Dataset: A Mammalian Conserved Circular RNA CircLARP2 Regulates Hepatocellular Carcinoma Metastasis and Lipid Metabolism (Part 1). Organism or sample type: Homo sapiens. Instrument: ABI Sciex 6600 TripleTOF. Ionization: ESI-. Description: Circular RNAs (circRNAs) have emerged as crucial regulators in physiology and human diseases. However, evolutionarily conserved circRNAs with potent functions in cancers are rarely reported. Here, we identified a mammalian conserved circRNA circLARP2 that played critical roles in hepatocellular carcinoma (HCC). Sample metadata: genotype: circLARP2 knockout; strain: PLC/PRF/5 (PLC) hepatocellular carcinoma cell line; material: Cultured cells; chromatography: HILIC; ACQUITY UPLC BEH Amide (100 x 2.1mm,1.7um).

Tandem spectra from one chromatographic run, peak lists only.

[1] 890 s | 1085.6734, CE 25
productMz = { 718.919, 597.857, 327.233, 283.268, 281.250, 242.944, 174.956, 146.960 };
ab = { 51, 55, 116, 100, 247, 144, 1000, 83 };

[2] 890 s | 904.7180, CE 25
productMz = { 868.178, 827.705, 474.699, 337.855, 87.042 };
ab = { 397, 1000, 415, 385, 357 };

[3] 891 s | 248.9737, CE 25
productMz = { 248.974, 180.973, 180.910, 154.973, 112.985 };
ab = { 813, 21, 35, 11, 1000 };

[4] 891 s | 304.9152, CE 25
productMz = { 304.915, 276.918, 248.926, 215.020, 189.008, 174.956, 146.961 };
ab = { 35, 12, 11, 14, 17, 1000, 163 };

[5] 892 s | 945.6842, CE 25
productMz = { 830.333, 827.704, 567.023, 361.795, 282.255, 281.253, 107.910, 102.956 };
ab = { 61, 124, 65, 65, 111, 62, 56, 1000 };

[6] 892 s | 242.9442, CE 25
productMz = { 189.008, 174.956, 148.956, 146.961 };
ab = { 12, 1000, 14, 257 };

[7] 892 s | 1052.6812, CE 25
productMz = { 509.407, 259.036, 180.973, 112.985, 82.076 };
ab = { 28, 24, 59, 1000, 23 };

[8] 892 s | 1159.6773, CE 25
productMz = { 593.514, 419.509, 261.058, 259.308, 248.961, 213.964, 180.973, 115.866, 112.985 };
ab = { 65, 81, 62, 66, 293, 116, 266, 64, 1000 };

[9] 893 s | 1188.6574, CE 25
productMz = { 893.109, 755.179, 248.961, 205.211, 180.973, 141.072, 112.985 };
ab = { 96, 89, 222, 91, 187, 75, 1000 };

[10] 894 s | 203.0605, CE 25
productMz = { 203.060, 201.044, 175.067, 161.013, 160.892, 158.998, 157.087, 156.999, 146.961, 118.965, 115.920, 114.938, 113.060, 88.091 };
ab = { 261, 21, 15, 1000, 34, 52, 12, 60, 12, 91, 24, 95, 12, 10 };

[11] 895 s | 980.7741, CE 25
productMz = { 980.778, 283.266, 281.250, 279.234, 266.987, 255.235, 253.218, 188.214, 167.988, 161.995, 148.919, 112.985, 92.080 };
ab = { 483, 221, 1000, 216, 58, 154, 498, 53, 61, 53, 75, 123, 65 };

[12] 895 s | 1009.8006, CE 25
productMz = { 949.772, 923.412, 667.516, 398.127, 346.848, 301.903, 281.250, 215.152, 215.132, 168.043, 159.967, 114.150, 112.984 };
ab = { 1000, 105, 719, 86, 88, 94, 733, 101, 119, 326, 87, 93, 416 };

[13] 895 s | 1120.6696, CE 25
productMz = { 568.873, 323.816, 248.963, 180.973, 128.162, 112.985, 90.992, 78.012 };
ab = { 55, 53, 59, 144, 49, 1000, 50, 51 };

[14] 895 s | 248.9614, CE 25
productMz = { 180.974, 180.910, 112.985 };
ab = { 23, 35, 1000 };

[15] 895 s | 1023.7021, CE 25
productMz = { 827.705, 676.002, 301.951, 182.067, 180.974, 173.880, 112.985 };
ab = { 105, 28, 43, 26, 128, 27, 1000 };

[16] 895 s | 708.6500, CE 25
productMz = { 703.573, 662.652, 437.724, 351.105, 93.130 };
ab = { 241, 1000, 248, 247, 231 };

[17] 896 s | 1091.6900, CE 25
productMz = { 984.087, 482.415, 342.393, 292.917, 248.961, 180.973, 176.210, 157.107, 112.985 };
ab = { 62, 47, 48, 55, 120, 128, 46, 45, 1000 };

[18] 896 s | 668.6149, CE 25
productMz = { 370.457, 329.890, 215.941, 134.784 };
ab = { 512, 507, 1000, 444 };

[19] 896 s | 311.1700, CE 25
productMz = { 311.169, 267.031, 242.945, 223.040, 174.956, 146.961 };
ab = { 169, 11, 29, 11, 1000, 87 };

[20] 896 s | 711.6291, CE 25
productMz = { 329.216, 216.299, 177.935, 151.062, 85.853, 83.345 };
ab = { 783, 1000, 686, 665, 756, 689 };

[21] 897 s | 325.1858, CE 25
productMz = { 325.185, 279.858, 189.008, 146.961, 104.953 };
ab = { 1000, 28, 283, 42, 41 };

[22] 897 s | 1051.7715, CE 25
productMz = { 623.123, 424.405, 299.893, 217.790, 112.985 };
ab = { 117, 106, 112, 117, 1000 };

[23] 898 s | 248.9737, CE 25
productMz = { 248.974, 180.973, 180.910, 112.985 };
ab = { 690, 27, 39, 1000 };

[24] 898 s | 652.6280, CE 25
productMz = { 652.623, 284.197, 233.071, 176.017, 136.935, 121.090, 100.120 };
ab = { 1000, 701, 801, 735, 804, 752, 717 };

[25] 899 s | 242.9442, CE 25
productMz = { 189.007, 174.956, 148.956, 146.961 };
ab = { 12, 1000, 16, 253 };

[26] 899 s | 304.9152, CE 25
productMz = { 304.915, 276.920, 248.926, 174.956, 146.961 };
ab = { 33, 17, 17, 1000, 161 };

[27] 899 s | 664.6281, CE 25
productMz = { 664.638, 516.034, 217.794, 217.772, 170.092, 121.128 };
ab = { 1000, 786, 984, 737, 710, 771 };

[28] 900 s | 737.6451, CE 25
productMz = { 483.369, 189.995, 109.965, 95.123 };
ab = { 926, 995, 1000, 901 };

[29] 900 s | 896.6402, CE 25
productMz = { 828.653, 564.408, 419.484, 367.359, 365.343, 281.250, 135.114, 84.990 };
ab = { 335, 37, 25, 292, 41, 1000, 27, 24 };

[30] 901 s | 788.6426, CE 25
productMz = { 728.571, 701.520, 672.226, 660.095, 439.045, 419.259, 283.266, 281.250, 255.234, 253.221, 214.004, 213.980, 152.995, 112.985 };
ab = { 85, 85, 59, 69, 70, 201, 205, 353, 97, 65, 119, 109, 67, 1000 };

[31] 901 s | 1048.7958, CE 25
productMz = { 1002.787, 621.701, 281.249, 161.045, 112.985, 101.024, 89.024 };
ab = { 1000, 375, 870, 299, 549, 696, 915 };

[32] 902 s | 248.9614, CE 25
productMz = { 180.973, 180.910, 112.985 };
ab = { 25, 32, 1000 };

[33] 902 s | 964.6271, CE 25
productMz = { 828.652, 751.188, 577.073, 431.856, 367.359, 367.315, 281.249, 131.056, 112.985 };
ab = { 563, 73, 49, 60, 284, 53, 1000, 51, 94 };

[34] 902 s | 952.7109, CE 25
productMz = { 800.724, 648.956, 570.377, 226.243, 112.985 };
ab = { 59, 56, 55, 49, 1000 };

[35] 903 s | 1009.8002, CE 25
productMz = { 949.785, 669.529, 667.522, 571.794, 429.173, 281.250, 279.235, 276.189, 217.791, 168.043, 128.994, 112.985, 78.958 };
ab = { 1000, 238, 500, 198, 196, 783, 352, 178, 249, 433, 194, 621, 272 };

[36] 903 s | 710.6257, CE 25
productMz = { 558.400, 272.816, 215.858, 150.017, 119.998, 112.984 };
ab = { 558, 467, 1000, 508, 483, 512 };

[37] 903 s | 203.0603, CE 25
productMz = { 203.060, 201.044, 175.942, 175.066, 161.013, 160.893, 158.998, 156.999, 118.966, 115.920, 114.938, 93.086, 88.934 };
ab = { 281, 22, 13, 20, 1000, 37, 39, 53, 92, 18, 81, 12, 10 };

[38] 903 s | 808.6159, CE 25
productMz = { 595.211, 415.108, 389.942, 170.105, 158.975, 139.997, 123.914, 115.920, 100.933 };
ab = { 62, 63, 63, 69, 766, 56, 67, 1000, 196 };

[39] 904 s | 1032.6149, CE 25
productMz = { 863.093, 828.649, 428.130, 367.361, 281.249, 217.778, 169.033, 125.054, 112.985 };
ab = { 126, 619, 127, 432, 1000, 143, 111, 108, 452 };

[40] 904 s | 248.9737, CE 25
productMz = { 248.974, 180.974, 180.910, 112.985 };
ab = { 879, 21, 36, 1000 };

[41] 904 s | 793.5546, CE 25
productMz = { 793.555, 747.547, 509.322, 462.044, 338.898, 301.948, 185.949, 159.933, 141.960, 123.946, 103.919, 87.924 };
ab = { 1000, 714, 461, 165, 175, 296, 330, 242, 218, 219, 896, 258 };

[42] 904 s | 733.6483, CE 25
productMz = { 718.882, 689.514, 676.305, 648.639, 604.069, 234.832, 215.949, 195.070, 84.008, 82.953 };
ab = { 188, 194, 192, 222, 187, 195, 251, 168, 1000, 311 };

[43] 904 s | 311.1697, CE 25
productMz = { 311.169, 267.031, 242.944, 241.051, 223.039, 174.956, 146.961 };
ab = { 190, 12, 29, 11, 11, 1000, 85 };

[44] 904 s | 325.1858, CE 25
productMz = { 325.185, 189.008, 146.961, 107.043, 104.953 };
ab = { 1000, 240, 30, 24, 39 };

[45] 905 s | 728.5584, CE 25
productMz = { 728.563, 608.487, 301.950, 281.249, 134.095, 96.088, 78.918 };
ab = { 178, 73, 102, 444, 67, 62, 1000 };

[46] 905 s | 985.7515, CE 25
productMz = { 985.762, 864.841, 566.690, 525.899, 475.839, 355.665, 283.270, 281.250, 255.234, 253.217, 217.797, 161.066, 112.985, 90.038 };
ab = { 382, 101, 108, 110, 97, 108, 128, 727, 1000, 218, 144, 99, 493, 101 };

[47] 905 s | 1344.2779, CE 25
productMz = { 1293.873, 960.119, 648.631, 392.393, 167.173, 111.934, 81.037 };
ab = { 78, 70, 1000, 139, 63, 65, 83 };

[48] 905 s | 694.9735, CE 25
productMz = { 649.637, 648.632, 619.622, 618.625, 616.608, 600.619, 408.386, 393.395, 392.391, 367.363, 366.377, 349.351, 263.239, 237.223 };
ab = { 374, 1000, 24, 79, 50, 22, 39, 51, 281, 42, 68, 86, 105, 83 };

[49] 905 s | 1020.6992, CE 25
productMz = { 860.692, 420.296, 420.237, 241.145, 209.103, 180.973, 112.985 };
ab = { 49, 44, 42, 37, 38, 142, 1000 };

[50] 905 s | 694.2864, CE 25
productMz = { 648.632, 618.620, 616.605, 600.607, 408.387, 392.391, 367.359, 366.375, 349.349, 338.314, 290.320, 266.252, 263.239, 237.222 };
ab = { 1000, 52, 21, 27, 30, 202, 41, 68, 33, 13, 14, 13, 89, 60 };

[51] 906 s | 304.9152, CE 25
productMz = { 304.916, 283.825, 276.920, 248.926, 204.780, 189.009, 174.956, 146.961 };
ab = { 36, 11, 16, 14, 11, 11, 1000, 163 };

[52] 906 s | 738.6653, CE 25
productMz = { 692.594, 367.885, 89.024, 87.009 };
ab = { 29, 13, 1000, 13 };

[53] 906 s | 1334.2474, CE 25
productMz = { 684.607, 332.682, 215.021, 178.096 };
ab = { 909, 551, 1000, 579 };

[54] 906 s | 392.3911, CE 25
productMz = { 392.391, 388.279, 308.299, 208.148, 206.871 };
ab = { 1000, 13, 14, 12, 13 };

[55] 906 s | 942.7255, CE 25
productMz = { 882.695, 739.897, 395.391, 393.376, 378.766, 367.362, 307.265, 293.177, 281.249, 279.234, 236.105, 216.236, 112.985, 102.956 };
ab = { 467, 119, 233, 282, 132, 128, 245, 251, 1000, 675, 264, 120, 122, 405 };

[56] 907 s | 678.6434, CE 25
productMz = { 678.650, 395.236, 205.859, 185.976 };
ab = { 1000, 157, 153, 147 };

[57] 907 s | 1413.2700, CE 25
productMz = { 451.222, 409.166, 165.858, 138.857, 112.985, 92.916 };
ab = { 118, 120, 117, 109, 1000, 120 };

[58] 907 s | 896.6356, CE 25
productMz = { 828.651, 368.278, 367.359, 330.718, 281.250, 279.084, 253.217, 127.107, 105.910 };
ab = { 357, 30, 309, 28, 1000, 26, 47, 32, 25 };

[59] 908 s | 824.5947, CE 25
productMz = { 812.839, 301.902, 216.890, 174.956, 146.961 };
ab = { 120, 347, 109, 1000, 496 };

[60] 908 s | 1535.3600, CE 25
productMz = { 1479.076, 1459.970, 839.714, 658.338, 629.907, 455.650, 438.494, 301.954, 252.410, 174.895, 96.685, 94.235 };
ab = { 528, 521, 579, 454, 469, 518, 474, 1000, 430, 491, 443, 401 };

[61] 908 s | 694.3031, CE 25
productMz = { 648.632, 618.621, 616.606, 408.385, 392.391, 388.189, 367.361, 366.376, 349.350, 263.239, 237.223 };
ab = { 1000, 63, 38, 49, 204, 16, 36, 60, 36, 80, 74 };

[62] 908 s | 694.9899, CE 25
productMz = { 649.635, 648.633, 619.630, 618.624, 616.604, 408.385, 393.394, 392.391, 367.362, 366.375, 349.349, 336.121, 263.238, 237.223 };
ab = { 308, 1000, 41, 66, 30, 48, 44, 271, 60, 93, 48, 23, 97, 86 };

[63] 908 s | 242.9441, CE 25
productMz = { 189.008, 174.956, 148.957, 146.961 };
ab = { 11, 1000, 12, 249 };

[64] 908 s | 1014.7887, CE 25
productMz = { 1014.796, 917.996, 741.987, 702.552, 331.268, 329.250, 305.248, 303.233, 281.252, 174.956, 146.961, 125.997, 113.024, 89.024 };
ab = { 782, 68, 71, 69, 89, 1000, 71, 470, 61, 179, 86, 56, 62, 54 };

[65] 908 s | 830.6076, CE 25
productMz = { 770.575, 716.609, 369.368, 368.361, 367.358, 283.256, 282.253, 281.249, 281.215, 268.166, 255.233, 180.974, 168.043, 112.985 };
ab = { 229, 62, 51, 78, 104, 116, 359, 1000, 61, 45, 78, 50, 71, 608 };

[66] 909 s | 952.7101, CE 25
productMz = { 892.737, 860.694, 605.579, 419.392, 351.328, 331.266, 220.276, 112.985 };
ab = { 35, 38, 33, 50, 24, 36, 27, 1000 };

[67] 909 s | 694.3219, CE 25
productMz = { 654.783, 648.633, 618.624, 616.609, 434.911, 408.385, 392.391, 371.037, 367.359, 366.376, 349.349, 263.239, 237.222, 207.249 };
ab = { 22, 1000, 67, 51, 21, 31, 233, 24, 51, 53, 51, 57, 77, 21 };

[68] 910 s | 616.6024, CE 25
productMz = { 616.606, 406.371, 328.355, 302.880, 301.949, 266.249, 225.063, 158.083 };
ab = { 1000, 82, 31, 29, 72, 383, 29, 27 };

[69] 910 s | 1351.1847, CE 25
productMz = { 1351.187, 419.825, 298.762, 260.778, 246.911, 191.241, 128.890 };
ab = { 1000, 102, 103, 93, 114, 110, 101 };

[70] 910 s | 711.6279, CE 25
productMz = { 301.948, 211.017, 120.925, 95.986 };
ab = { 1000, 444, 438, 444 };

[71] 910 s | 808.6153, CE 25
productMz = { 639.930, 574.797, 380.035, 180.224, 160.892, 158.975, 130.983, 120.962, 115.920, 100.933, 87.055 };
ab = { 30, 36, 28, 28, 40, 817, 40, 26, 1000, 128, 26 };

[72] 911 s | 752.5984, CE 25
productMz = { 364.372, 170.042, 103.039, 102.956 };
ab = { 249, 203, 684, 1000 };

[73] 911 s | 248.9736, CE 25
productMz = { 248.974, 180.972, 180.910, 112.985 };
ab = { 1000, 23, 27, 970 };

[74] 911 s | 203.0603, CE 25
productMz = { 203.060, 201.045, 175.065, 161.013, 160.893, 158.997, 156.999, 118.966, 115.920, 114.938, 99.926 };
ab = { 258, 20, 19, 1000, 45, 45, 40, 90, 15, 87, 16 };

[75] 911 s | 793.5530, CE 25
productMz = { 793.554, 749.565, 747.543, 733.547, 701.556, 513.311, 509.321, 185.949, 177.957, 162.935, 159.933, 115.943, 103.919, 87.924 };
ab = { 1000, 137, 703, 179, 146, 161, 499, 341, 192, 152, 142, 177, 799, 271 };

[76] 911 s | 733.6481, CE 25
productMz = { 648.631, 84.008, 82.953, 80.252 };
ab = { 243, 1000, 184, 158 };

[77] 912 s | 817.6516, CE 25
productMz = { 817.653, 773.662, 757.592, 281.247, 223.054 };
ab = { 1000, 45, 26, 24, 23 };

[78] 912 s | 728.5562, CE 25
productMz = { 728.566, 431.996, 343.108, 281.249, 154.995, 78.918 };
ab = { 107, 54, 55, 414, 48, 1000 };

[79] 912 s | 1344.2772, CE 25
productMz = { 1146.281, 1128.514, 971.846, 648.631, 548.111, 433.801, 392.315, 374.463, 215.865, 129.941, 97.122 };
ab = { 139, 146, 135, 1000, 149, 120, 116, 138, 189, 113, 122 };

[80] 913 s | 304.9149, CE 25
productMz = { 304.915, 174.956, 146.961, 112.985 };
ab = { 25, 1000, 136, 11 };

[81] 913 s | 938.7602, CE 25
productMz = { 938.761, 674.517, 656.508, 423.186, 388.140, 375.230, 281.249, 255.235, 253.218, 112.985 };
ab = { 407, 30, 35, 26, 21, 36, 1000, 145, 32, 29 };

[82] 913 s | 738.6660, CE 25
productMz = { 420.444, 401.225, 303.235, 301.948, 213.987, 194.856, 89.024 };
ab = { 36, 37, 47, 45, 87, 41, 1000 };

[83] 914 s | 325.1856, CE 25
productMz = { 325.185, 301.948, 189.008, 150.013, 148.903, 146.960, 144.903, 104.953 };
ab = { 1000, 40, 222, 19, 16, 26, 18, 55 };

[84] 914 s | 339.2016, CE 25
productMz = { 339.201, 217.792, 207.925, 203.937, 186.929, 158.928, 157.083, 134.976, 112.985 };
ab = { 1000, 40, 32, 54, 34, 39, 31, 35, 47 };

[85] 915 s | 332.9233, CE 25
productMz = { 307.026, 265.149, 264.875, 217.779, 215.996, 196.887, 180.974, 174.956, 143.871, 112.985 };
ab = { 47, 175, 38, 29, 30, 64, 82, 34, 28, 1000 };

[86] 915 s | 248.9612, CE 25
productMz = { 180.973, 180.910, 112.985 };
ab = { 24, 38, 1000 };

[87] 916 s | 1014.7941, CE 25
productMz = { 1014.790, 955.844, 728.562, 499.683, 455.962, 329.249, 303.234, 259.244, 213.975, 201.794, 102.956, 78.958 };
ab = { 523, 47, 92, 51, 53, 358, 1000, 51, 87, 42, 53, 50 };

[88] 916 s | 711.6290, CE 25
productMz = { 573.977, 565.981, 484.551, 464.367, 181.787, 126.151 };
ab = { 922, 934, 962, 1000, 989, 854 };

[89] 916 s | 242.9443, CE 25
productMz = { 189.008, 174.956, 148.956, 146.961 };
ab = { 12, 1000, 17, 251 };

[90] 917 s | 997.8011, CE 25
productMz = { 937.788, 669.548, 655.522, 281.250, 267.235, 216.210, 168.043, 112.985, 102.978 };
ab = { 1000, 186, 342, 300, 252, 178, 322, 336, 106 };

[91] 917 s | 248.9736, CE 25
productMz = { 248.974, 180.973, 180.910, 112.985 };
ab = { 663, 23, 38, 1000 };
